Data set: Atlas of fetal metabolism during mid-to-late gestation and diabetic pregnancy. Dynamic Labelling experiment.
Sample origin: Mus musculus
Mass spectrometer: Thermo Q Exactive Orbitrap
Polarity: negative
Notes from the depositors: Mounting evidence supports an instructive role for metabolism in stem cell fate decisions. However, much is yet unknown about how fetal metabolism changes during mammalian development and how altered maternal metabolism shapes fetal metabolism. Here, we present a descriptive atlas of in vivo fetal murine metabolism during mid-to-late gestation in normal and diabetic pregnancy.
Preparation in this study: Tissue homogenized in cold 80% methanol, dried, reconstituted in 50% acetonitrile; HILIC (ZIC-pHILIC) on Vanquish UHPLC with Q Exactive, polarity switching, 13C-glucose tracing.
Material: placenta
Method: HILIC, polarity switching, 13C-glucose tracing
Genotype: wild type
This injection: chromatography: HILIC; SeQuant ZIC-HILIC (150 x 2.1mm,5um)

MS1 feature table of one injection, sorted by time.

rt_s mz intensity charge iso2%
293 86.0234 4.7e4 - -
293 270.0828 4.5e4 - -
293 194.0117 4.2e4 - -
293 267.0579 4.1e4 - -
293 252.0223 3.2e4 - -
293 265.0933 3.0e4 - -
293 267.0847 2.9e4 - -
293 123.0550 1.7e4 - -
293 174.0396 1.6e4 - -
293 74.9894 1.3e4 - -
293 455.3519 1.3e4 - -
293 191.1065 1.2e4 - -
293 213.1485 1.1e4 - -
293 241.1438 1.1e4 - -
296 145.0605 1.8e5 - -
296 100.0390 1.5e5 - -
296 127.0499 1.0e5 - -
296 82.0285 7.6e4 - -
296 185.0919 5.1e4 - -
296 169.0604 2.7e4 - -
296 125.0706 2.2e4 - -
296 262.1442 2.0e4 - -
296 198.9988 2.0e4 - -
296 124.0390 1.6e4 - -
296 136.0502 1.6e4 - -
296 168.0805 1.5e4 - -
296 155.0336 1.3e4 - -
299 98.0234 2.2e5 - -
299 142.9972 1.3e5 - -
299 173.0078 1.1e5 - -
299 104.0339 1.1e5 - -
299 84.0441 8.7e4 - -
299 406.1331 7.7e4 - -
299 478.1595 4.9e4 - -
299 70.0285 4.3e4 - -
299 185.0556 3.5e4 - -
299 155.0811 3.3e4 - -
299 187.0837 2.8e4 - -
299 283.1323 2.2e4 - -
299 254.2482 1.4e4 - -
299 374.2438 1.3e4 - -
302 195.0433 1.8e5 - -
302 116.0492 1.3e5 - -
302 119.0336 1.1e5 - -
302 199.0713 5.4e4 - -
302 289.0548 4.5e4 - -
302 241.0376 4.3e4 - -
302 176.0010 3.9e4 - -
302 142.0648 3.8e4 - -
302 134.9717 3.6e4 - -
302 447.2082 3.4e4 - -
302 186.0760 3.4e4 - -
302 250.0560 2.2e4 - -
302 91.0296 1.6e4 - -
302 284.0235 1.5e4 - -
302 237.0541 1.4e4 - -
302 223.1077 1.3e4 - -
302 94.0285 1.0e4 - -
306 414.1692 2.2e5 1 -
306 158.0809 1.6e5 - -
306 173.0555 1.0e5 - -
306 284.1438 9.5e4 - -
306 106.9795 8.1e4 - -
306 366.1029 7.9e4 - -
306 392.1251 7.1e4 - -
306 265.0564 5.5e4 - -
306 160.0877 4.6e4 - -
306 174.0157 3.5e4 - -
306 234.1337 3.2e4 - -
306 200.9500 1.4e4 - -
306 164.9825 1.4e4 - -
306 210.0432 1.2e4 - -
309 136.0390 2.0e5 - -
309 203.0664 1.5e5 - -
309 186.1123 8.7e4 - -
309 226.0381 8.5e4 - -
309 337.0434 8.0e4 - -
309 154.0497 7.1e4 - -
309 110.0598 3.4e4 - -
309 166.0465 3.3e4 - -
309 216.0980 3.1e4 - -
309 457.1552 3.0e4 - -
309 161.0077 2.5e4 - -
309 256.0932 2.2e4 - -
309 158.0599 1.8e4 - -
309 122.0233 1.4e4 - -
312 185.0209 5.9e4 - -
312 141.0656 3.6e4 - -
312 365.1341 3.4e4 - -
312 132.9221 2.0e4 - -
312 127.0387 2.0e4 - -
316 137.0343 1.2e5 - -
316 75.0074 1.2e5 - -
316 173.9562 8.7e4 - -
316 182.0559 6.0e4 - -
316 155.9456 5.9e4 - -
316 174.9534 5.5e4 - -
316 230.1024 5.4e4 - -
316 223.0271 5.2e4 - -
316 222.0974 4.6e4 - -
316 156.9428 3.9e4 - -
316 167.0525 3.0e4 - -
316 345.0111 2.7e4 - -
316 297.0452 1.7e4 - -
319 85.0281 1.8e5 - -
319 371.9733 1.6e5 - -
319 220.9352 5.9e4 - -
319 450.9468 4.7e4 - -
319 213.0004 4.3e4 - -
319 166.0459 3.8e4 - -
319 391.0324 3.1e4 - -
319 264.0595 3.0e4 - -
319 359.1238 2.6e4 - -
319 231.0410 2.1e4 - -
319 110.0346 1.9e4 - -
319 219.9389 1.6e4 - -
319 250.9468 1.6e4 - -
319 378.1445 1.4e4 - -
323 259.1292 1.3e5 - -
323 293.9964 1.2e5 - -
323 251.0028 6.1e4 - -
323 390.9803 6.0e4 - -
323 113.0343 4.5e4 - -
323 194.9388 3.8e4 - -
323 199.0366 3.2e4 - -
323 292.1660 3.0e4 - -
323 232.9921 2.6e4 - -
323 298.0229 2.6e4 - -
323 410.0409 2.4e4 - -
323 138.9861 2.2e4 - -
323 110.0710 2.1e4 - -
323 404.1665 1.9e4 - -
323 188.9850 1.7e4 - -
323 166.0625 1.4e4 - -
326 265.0436 8.5e4 - -
326 280.9022 8.0e4 - -
326 298.9127 6.8e4 1 -
326 320.8946 3.9e4 - -
326 219.0975 3.2e4 - -
326 491.9893 3.0e4 - -
326 290.0285 2.8e4 - -
326 188.9383 2.1e4 - -
326 242.0427 2.1e4 - -
326 321.0104 1.7e4 - -
326 389.9838 1.6e4 - -
326 125.0230 1.5e4 - -
326 210.0799 1.4e4 - -
326 256.0854 1.3e4 - -
326 202.1187 1.2e4 - -
326 377.9819 1.2e4 - -
326 296.8760 1.1e4 - -
326 375.2891 1.1e4 - -
330 206.0457 1.5e5 - -
330 171.0650 8.5e4 - -
330 108.0188 6.7e4 - -
330 443.1230 6.4e4 - -
330 152.0219 6.4e4 - -
330 470.0074 5.9e4 1 -
330 293.1136 5.8e4 - -
330 192.0324 5.5e4 - -
330 127.0751 5.1e4 - -
330 455.0836 5.0e4 - -
330 172.0228 4.2e4 - -
330 233.0770 3.9e4 - -
330 437.0727 3.1e4 - -
330 440.8710 3.0e4 - -
330 454.0870 2.1e4 - -
330 221.0806 1.8e4 - -
330 105.9346 1.7e4 - -
330 162.9593 1.5e4 - -
330 140.0340 1.4e4 - -
330 469.0109 1.4e4 - -
330 447.9635 1.2e4 - -
333 140.9850 2.0e5 - -
333 355.0968 8.6e4 - -
333 189.0029 6.4e4 - -
333 143.0449 6.2e4 - -
333 225.0983 6.2e4 - -
333 257.9240 6.1e4 - -
333 136.9901 4.5e4 - -
333 166.0605 4.3e4 - -
333 225.0542 4.2e4 - -
333 122.9662 4.0e4 - -
333 176.0552 3.8e4 - -
333 190.0709 3.7e4 - -
333 396.8640 2.5e4 - -
333 124.9702 2.4e4 - -
333 228.9308 2.2e4 - -
333 279.9060 2.2e4 - -
333 260.9173 2.2e4 - -
333 125.8988 2.1e4 - -
333 387.9967 2.0e4 - -
333 380.8613 2.0e4 - -
333 255.1092 1.9e4 - -
333 366.0340 1.5e4 - -
333 194.1175 1.4e4 - -
333 197.0809 1.3e4 - -
333 223.1078 1.1e4 - -
333 240.0870 1.1e4 - -
336 215.0462 1.3e5 1 -
